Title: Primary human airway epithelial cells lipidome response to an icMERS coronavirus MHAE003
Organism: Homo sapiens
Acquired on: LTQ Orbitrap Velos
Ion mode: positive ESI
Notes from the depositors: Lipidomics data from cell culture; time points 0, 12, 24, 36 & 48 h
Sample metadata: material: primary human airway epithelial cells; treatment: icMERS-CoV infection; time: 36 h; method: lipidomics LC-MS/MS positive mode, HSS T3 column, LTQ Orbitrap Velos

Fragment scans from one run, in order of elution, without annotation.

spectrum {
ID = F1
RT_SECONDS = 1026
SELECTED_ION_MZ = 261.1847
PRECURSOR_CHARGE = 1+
m=135.0907;h=29 m=149.1615;h=57 m=163.2117;h=64 m=177.1400;h=100
m=177.9243;h=14 m=192.0361;h=7 m=204.1565;h=2 m=205.2560;h=40
m=225.0008;h=4 m=242.2673;h=5 m=243.3081;h=90 m=244.2143;h=9
}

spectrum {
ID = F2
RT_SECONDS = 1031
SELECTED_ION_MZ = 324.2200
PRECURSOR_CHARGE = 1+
m=125.0771;h=5 m=161.1387;h=7 m=162.1319;h=7 m=168.2053;h=9
m=179.1662;h=6 m=184.1819;h=7 m=191.2440;h=6 m=225.2800;h=5
m=236.2639;h=8 m=239.1549;h=6 m=240.2853;h=6 m=264.0231;h=68
m=267.2740;h=33 m=268.2911;h=11 m=279.3096;h=100 m=289.2835;h=9
m=292.3471;h=6 m=308.3773;h=8 m=315.7933;h=13
}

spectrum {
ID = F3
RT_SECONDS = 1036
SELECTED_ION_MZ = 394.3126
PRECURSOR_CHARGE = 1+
m=155.1375;h=3 m=205.1885;h=100 m=206.0112;h=5 m=310.3431;h=2
m=349.3228;h=3 m=375.3864;h=4 m=376.4469;h=14 m=377.4099;h=64
}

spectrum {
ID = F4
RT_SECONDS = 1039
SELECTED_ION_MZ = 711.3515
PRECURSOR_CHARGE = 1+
m=255.3005;h=20 m=385.3978;h=15 m=571.7225;h=11 m=581.5363;h=100
m=582.6455;h=62 m=613.3783;h=27 m=622.9570;h=16 m=625.8948;h=12
m=635.7239;h=26 m=647.6512;h=13 m=651.6177;h=28 m=652.6622;h=14
m=653.5601;h=41 m=665.4747;h=11 m=666.5459;h=11 m=670.1251;h=11
m=674.7080;h=10 m=679.6075;h=35 m=692.7621;h=64 m=693.6736;h=73
m=694.6163;h=46 m=702.3663;h=26
}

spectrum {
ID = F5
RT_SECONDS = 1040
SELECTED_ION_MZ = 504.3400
m=103.0798;h=3 m=165.1039;h=2 m=209.1705;h=6 m=210.1444;h=6
m=235.1803;h=5 m=236.1629;h=5 m=278.2981;h=4 m=279.2460;h=3
m=322.3448;h=4 m=373.2988;h=47 m=374.2967;h=100 m=375.2887;h=42
m=486.4583;h=35 m=487.4380;h=18
}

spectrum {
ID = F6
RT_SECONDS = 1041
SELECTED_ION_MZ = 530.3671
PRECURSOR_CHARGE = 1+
m=133.1223;h=3 m=177.2085;h=4 m=235.2421;h=9 m=253.2635;h=4
m=277.2731;h=3 m=292.3147;h=9 m=335.3587;h=9 m=336.4037;h=15
m=359.3315;h=9 m=373.2918;h=100 m=403.4742;h=15 m=404.4348;h=28
m=442.5101;h=4 m=463.8453;h=3 m=467.5539;h=8 m=470.5366;h=6
m=472.5187;h=4 m=485.4944;h=63 m=486.4991;h=8 m=512.4884;h=20
m=513.5695;h=13 m=521.9742;h=5
}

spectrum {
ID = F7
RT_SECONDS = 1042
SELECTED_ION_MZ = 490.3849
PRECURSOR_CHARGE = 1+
m=100.0755;h=1 m=105.0696;h=1 m=138.1276;h=1 m=140.1066;h=11
m=141.1098;h=1 m=156.1378;h=2 m=223.1295;h=14 m=224.1333;h=1
m=249.1451;h=4 m=289.1766;h=1 m=305.2074;h=2 m=335.2547;h=12
m=336.2574;h=2 m=361.2702;h=4 m=362.2286;h=1 m=377.2525;h=37
m=378.2588;h=40 m=417.3329;h=1 m=474.3517;h=1 m=490.3841;h=100
}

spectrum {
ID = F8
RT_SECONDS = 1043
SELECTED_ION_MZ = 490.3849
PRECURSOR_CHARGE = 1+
m=223.2233;h=4 m=335.3905;h=20 m=336.3550;h=4 m=362.4406;h=2
m=377.4104;h=68 m=378.4131;h=100 m=379.2309;h=4 m=427.4827;h=3
m=472.4858;h=12 m=473.4855;h=8 m=474.5366;h=5 m=475.5407;h=3
}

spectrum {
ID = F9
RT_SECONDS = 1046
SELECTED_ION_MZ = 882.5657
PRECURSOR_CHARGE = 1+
m=184.1706;h=6 m=216.1447;h=3 m=285.2184;h=2 m=298.2725;h=26
m=302.2753;h=4 m=367.4430;h=2 m=385.3550;h=12 m=467.5013;h=37
m=499.4329;h=24 m=581.5486;h=100 m=585.5671;h=4 m=668.7117;h=27
m=742.7195;h=7 m=750.8284;h=21 m=782.6923;h=51 m=864.8162;h=3
m=865.8687;h=6
}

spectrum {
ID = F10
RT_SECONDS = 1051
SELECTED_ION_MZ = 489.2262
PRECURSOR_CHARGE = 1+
m=105.0697;h=100 m=119.0488;h=12 m=140.1066;h=2 m=335.2545;h=2
m=377.2526;h=18
}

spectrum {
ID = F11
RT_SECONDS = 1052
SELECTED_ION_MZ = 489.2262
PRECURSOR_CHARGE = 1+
m=105.1107;h=23 m=119.0793;h=15 m=185.0967;h=3 m=203.1591;h=6
m=207.1958;h=6 m=209.2195;h=11 m=229.1480;h=22 m=231.2055;h=4
m=233.1923;h=12 m=247.2080;h=10 m=263.2457;h=4 m=265.1795;h=16
m=293.2004;h=48 m=335.4039;h=9 m=369.3160;h=49 m=377.4036;h=100
m=383.2528;h=70 m=443.4499;h=3 m=457.4409;h=3 m=470.5093;h=3
m=471.5094;h=14 m=474.5648;h=7
}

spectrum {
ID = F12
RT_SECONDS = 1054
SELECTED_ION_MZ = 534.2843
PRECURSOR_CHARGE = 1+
m=105.0696;h=100 m=111.0438;h=4 m=119.0488;h=14 m=121.0644;h=4
m=129.0543;h=3 m=195.0023;h=10 m=249.1115;h=23 m=339.2881;h=3
m=340.2921;h=2
}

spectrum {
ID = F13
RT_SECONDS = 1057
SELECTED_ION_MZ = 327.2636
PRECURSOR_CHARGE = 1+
m=123.1087;h=2 m=137.0515;h=2 m=169.2186;h=100 m=169.9803;h=7
m=214.2578;h=11 m=251.1212;h=4 m=267.3294;h=4 m=271.2806;h=3
}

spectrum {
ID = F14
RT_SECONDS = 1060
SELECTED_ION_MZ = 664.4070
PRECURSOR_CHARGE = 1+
m=157.0742;h=32 m=229.2146;h=4 m=271.2603;h=22 m=385.2733;h=3
m=459.3713;h=2 m=501.4488;h=2 m=551.5779;h=4 m=552.5634;h=6
m=573.4554;h=3 m=607.6631;h=7 m=608.6127;h=33 m=614.6782;h=13
m=615.5403;h=100 m=616.2302;h=3 m=646.6881;h=3 m=647.6014;h=2
}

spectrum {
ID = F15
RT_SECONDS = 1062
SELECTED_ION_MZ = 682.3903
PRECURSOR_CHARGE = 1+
m=151.1020;h=31 m=195.0986;h=16 m=209.2489;h=10 m=277.3429;h=66
m=283.1716;h=43 m=321.3463;h=34 m=327.3618;h=17 m=497.6040;h=10
m=537.5712;h=17 m=553.4052;h=89 m=569.4227;h=19 m=580.6357;h=9
m=597.3524;h=10 m=619.5910;h=13 m=624.6685;h=14 m=637.6919;h=11
m=647.5612;h=40 m=650.7289;h=10 m=664.7011;h=38 m=665.5349;h=100
m=673.3892;h=10 m=674.2061;h=10
}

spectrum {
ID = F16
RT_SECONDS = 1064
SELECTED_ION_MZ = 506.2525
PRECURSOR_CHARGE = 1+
m=227.2689;h=7 m=394.4562;h=3 m=405.9468;h=2 m=419.4570;h=25
m=443.4569;h=5 m=446.5228;h=3 m=461.8655;h=4 m=471.5504;h=2
m=489.5244;h=100 m=497.4493;h=3
}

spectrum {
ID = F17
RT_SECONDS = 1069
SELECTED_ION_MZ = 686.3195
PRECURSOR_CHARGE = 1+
m=429.2487;h=3 m=430.2408;h=5 m=431.2552;h=12 m=595.5188;h=2
m=621.4674;h=100 m=622.3731;h=4 m=623.4894;h=3 m=651.6940;h=5
m=668.5790;h=8 m=669.5073;h=91 m=670.5067;h=3
}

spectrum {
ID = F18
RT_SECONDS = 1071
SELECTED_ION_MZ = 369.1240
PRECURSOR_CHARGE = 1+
m=105.1333;h=74 m=134.9103;h=5 m=181.1730;h=7 m=215.1975;h=6
m=229.2620;h=6 m=231.2501;h=7 m=249.2748;h=26 m=257.3204;h=10
m=281.3362;h=14 m=285.3266;h=6 m=295.3359;h=21 m=297.3589;h=5
m=308.6758;h=16 m=312.3518;h=29 m=313.3117;h=100 m=322.7787;h=15
m=327.2538;h=42 m=332.3114;h=5 m=340.3895;h=12 m=352.4359;h=22
}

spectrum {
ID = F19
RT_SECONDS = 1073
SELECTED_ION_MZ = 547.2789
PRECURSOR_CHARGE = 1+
m=349.4241;h=10 m=403.3584;h=3 m=417.3648;h=10 m=418.4541;h=4
m=435.4959;h=18 m=441.4687;h=3 m=485.4171;h=3 m=487.4248;h=2
m=517.6689;h=3 m=528.5586;h=8 m=529.5811;h=100 m=530.5958;h=79
}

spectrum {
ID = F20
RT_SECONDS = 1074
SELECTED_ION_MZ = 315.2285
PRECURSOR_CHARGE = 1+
m=89.1015;h=7 m=117.1389;h=100 m=121.1269;h=7 m=138.0312;h=3
m=149.0951;h=5 m=151.0773;h=2 m=165.1799;h=10 m=177.1799;h=7
m=187.1994;h=4 m=195.2200;h=10 m=201.2537;h=2 m=209.2366;h=13
m=217.2524;h=3 m=227.1658;h=7 m=234.2647;h=2 m=241.2855;h=4
m=253.1612;h=3 m=255.3189;h=4 m=259.3124;h=5 m=297.3712;h=48
m=298.1700;h=2
}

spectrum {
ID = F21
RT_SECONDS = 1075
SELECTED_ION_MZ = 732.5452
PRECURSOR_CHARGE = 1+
m=97.1009;h=5 m=99.1166;h=3 m=111.1166;h=4 m=113.1322;h=3
m=117.0906;h=15 m=131.0698;h=5 m=133.0855;h=100 m=135.1012;h=2
m=169.1946;h=3 m=175.0959;h=3 m=177.1115;h=28 m=184.0728;h=61
m=221.1378;h=4 m=257.2467;h=4
}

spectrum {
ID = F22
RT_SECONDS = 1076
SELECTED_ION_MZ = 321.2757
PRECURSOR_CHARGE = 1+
m=151.1849;h=6 m=153.1053;h=3 m=209.2195;h=100 m=209.8567;h=13
m=237.2245;h=2 m=260.1683;h=2 m=304.2215;h=3
}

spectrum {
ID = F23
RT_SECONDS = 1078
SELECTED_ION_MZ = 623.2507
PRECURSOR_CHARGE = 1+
m=175.1113;h=14 m=255.0773;h=14 m=313.1191;h=10 m=337.0225;h=3
m=369.1816;h=11 m=393.0851;h=31 m=435.0953;h=5 m=449.1477;h=16
m=511.1263;h=5 m=525.1791;h=16 m=567.1890;h=100 m=581.2404;h=9
m=623.2515;h=42
}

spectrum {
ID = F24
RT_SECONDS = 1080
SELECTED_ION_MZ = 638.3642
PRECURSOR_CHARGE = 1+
m=151.0210;h=32 m=165.0367;h=8 m=191.1947;h=4 m=195.0615;h=8
m=209.1441;h=12 m=211.2128;h=4 m=233.2542;h=8 m=235.1803;h=4
m=239.1833;h=7 m=253.1731;h=8 m=255.2388;h=4 m=277.2622;h=35
m=283.1459;h=33 m=297.3098;h=4 m=321.2765;h=22 m=327.1829;h=15
m=385.2906;h=4 m=509.3439;h=100 m=582.3844;h=12 m=603.6283;h=5
m=620.5231;h=11 m=621.5066;h=57
}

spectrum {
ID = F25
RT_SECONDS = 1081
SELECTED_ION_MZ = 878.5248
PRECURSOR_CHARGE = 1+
m=229.2296;h=16 m=271.1466;h=97 m=385.2069;h=27 m=457.4498;h=6
m=499.3119;h=20 m=517.4337;h=7 m=573.4858;h=8 m=613.6014;h=10
m=685.7452;h=6 m=687.6962;h=12 m=693.7262;h=5 m=791.8553;h=8
m=801.7112;h=6 m=815.1404;h=5 m=815.7991;h=4 m=842.0126;h=5
m=842.9828;h=48 m=843.7412;h=100 m=846.9763;h=6 m=860.0557;h=7
m=860.8469;h=11 m=861.9069;h=43
}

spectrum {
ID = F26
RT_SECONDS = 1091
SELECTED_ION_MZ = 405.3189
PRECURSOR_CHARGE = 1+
m=149.1190;h=2 m=181.1787;h=4 m=251.3137;h=41 m=275.2957;h=4
m=276.3032;h=4 m=279.2350;h=13 m=304.3203;h=3 m=305.3479;h=4
m=333.3575;h=8 m=335.3762;h=3 m=341.1731;h=5 m=343.3227;h=2
m=345.3683;h=10 m=359.4170;h=6 m=360.4319;h=4 m=363.3934;h=4
m=369.4543;h=10 m=372.4613;h=2 m=386.4478;h=6 m=387.4779;h=100
m=388.4343;h=18 m=396.6941;h=3
}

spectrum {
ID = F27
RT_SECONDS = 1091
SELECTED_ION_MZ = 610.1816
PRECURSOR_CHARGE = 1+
m=149.0445;h=16 m=167.0550;h=6 m=184.0732;h=2 m=221.0837;h=25
m=225.0423;h=2 m=239.0941;h=17 m=281.0505;h=12 m=285.0089;h=28
m=299.0609;h=23 m=344.9753;h=6 m=355.0688;h=100 m=400.9836;h=9
m=415.0352;h=10 m=418.9937;h=9
}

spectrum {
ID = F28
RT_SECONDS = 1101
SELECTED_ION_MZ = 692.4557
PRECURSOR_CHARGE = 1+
m=175.1897;h=3 m=177.1646;h=2 m=191.1246;h=4 m=211.2474;h=3
m=235.1761;h=19 m=247.2742;h=5 m=255.2832;h=3 m=279.1775;h=10
m=291.3195;h=24 m=297.3227;h=2 m=323.2959;h=5 m=335.3483;h=17
m=367.4000;h=3 m=535.5325;h=2 m=549.4303;h=12 m=577.7737;h=4
m=587.6678;h=3 m=607.4706;h=3 m=631.6561;h=3 m=673.6976;h=2
m=674.7465;h=30 m=675.6437;h=100
}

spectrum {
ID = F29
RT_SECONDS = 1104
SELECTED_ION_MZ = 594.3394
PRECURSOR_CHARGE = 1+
m=151.0138;h=19 m=165.1734;h=10 m=195.0864;h=3 m=209.1419;h=9
m=233.2649;h=2 m=235.2750;h=3 m=239.1320;h=4 m=253.1461;h=6
m=277.3018;h=16 m=283.1562;h=23 m=321.3420;h=9 m=327.1964;h=6
m=341.3054;h=3 m=465.2913;h=100 m=466.0081;h=4 m=481.5473;h=4
m=507.5044;h=3 m=534.5359;h=2 m=575.8869;h=2 m=576.6233;h=7
m=577.4962;h=31
}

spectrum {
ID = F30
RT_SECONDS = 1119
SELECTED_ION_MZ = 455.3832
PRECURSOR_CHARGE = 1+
m=152.9027;h=5 m=181.2348;h=5 m=195.1492;h=5 m=265.2299;h=7
m=302.0343;h=5 m=315.3906;h=5 m=321.3781;h=9 m=325.2976;h=9
m=327.3110;h=6 m=343.4099;h=11 m=354.1229;h=4 m=371.4238;h=5
m=379.4582;h=6 m=392.4415;h=17 m=395.4771;h=33 m=396.4014;h=9
m=397.4108;h=25 m=411.4964;h=7 m=419.4225;h=17 m=423.4768;h=15
m=436.4933;h=10 m=437.4642;h=100
}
